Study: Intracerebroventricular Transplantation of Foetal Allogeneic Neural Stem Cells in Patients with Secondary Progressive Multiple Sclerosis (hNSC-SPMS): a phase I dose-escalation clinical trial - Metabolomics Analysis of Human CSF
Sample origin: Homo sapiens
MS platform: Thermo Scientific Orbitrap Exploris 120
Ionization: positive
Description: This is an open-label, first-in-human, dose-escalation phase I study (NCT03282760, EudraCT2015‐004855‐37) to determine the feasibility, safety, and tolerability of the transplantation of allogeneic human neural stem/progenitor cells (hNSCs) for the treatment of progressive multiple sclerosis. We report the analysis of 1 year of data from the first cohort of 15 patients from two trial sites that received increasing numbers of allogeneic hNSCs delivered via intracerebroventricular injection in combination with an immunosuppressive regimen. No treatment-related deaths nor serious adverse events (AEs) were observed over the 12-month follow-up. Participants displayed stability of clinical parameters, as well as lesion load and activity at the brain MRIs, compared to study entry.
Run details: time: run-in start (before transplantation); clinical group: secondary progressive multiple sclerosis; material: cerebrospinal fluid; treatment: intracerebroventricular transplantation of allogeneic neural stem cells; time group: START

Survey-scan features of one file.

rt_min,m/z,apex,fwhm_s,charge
3.61,692.8348,5.6e4,11,-
3.62,718.2089,3.4e5,2,1
3.62,667.1770,1.1e5,4,1
3.62,100.0759,5.0e4,20,-
3.62,498.9015,9.0e5,11,1
3.62,718.2280,7.0e5,4,1
3.62,724.1839,5.0e5,4,-
3.62,703.4550,4.4e5,4,-
3.62,785.1659,9.9e4,3,1
3.62,948.1981,7.8e4,6,1
3.62,699.5030,6.7e4,4,1
3.62,705.4614,6.0e4,4,-
3.62,432.9181,4.4e4,11,-
3.63,135.0029,1.1e5,18,-
3.65,947.1986,1.3e5,5,-
3.65,248.1700,4.3e4,18,-
3.65,733.5081,4.6e4,2,1
3.65,99.0555,5.3e5,1,-
3.65,669.1564,5.3e5,2,1
3.65,124.0871,4.7e5,1,-
3.65,83.0605,4.7e5,1,-
3.65,87.0918,2.9e5,1,-
3.65,101.0712,1.5e5,1,-
3.65,777.1363,9.6e4,2,1
3.65,153.1135,8.6e4,1,-
3.65,732.2247,7.0e4,2,1
3.65,125.0711,5.0e4,2,-
3.66,934.2223,3.9e5,7,-
3.66,945.2000,1.6e5,6,1
3.66,953.3042,6.1e4,5,-
3.66,693.1173,2.6e5,2,1
3.66,688.1618,1.6e5,3,1
3.67,935.2209,1.3e5,9,1
3.67,105.9537,7.1e4,17,-
3.67,954.3017,6.3e4,5,-
3.67,951.2089,4.7e4,4,-
3.68,762.1809,3.2e5,3,-
3.68,889.2326,1.8e5,8,-
3.68,952.3039,6.5e4,6,-
3.68,789.1173,4.4e4,2,-
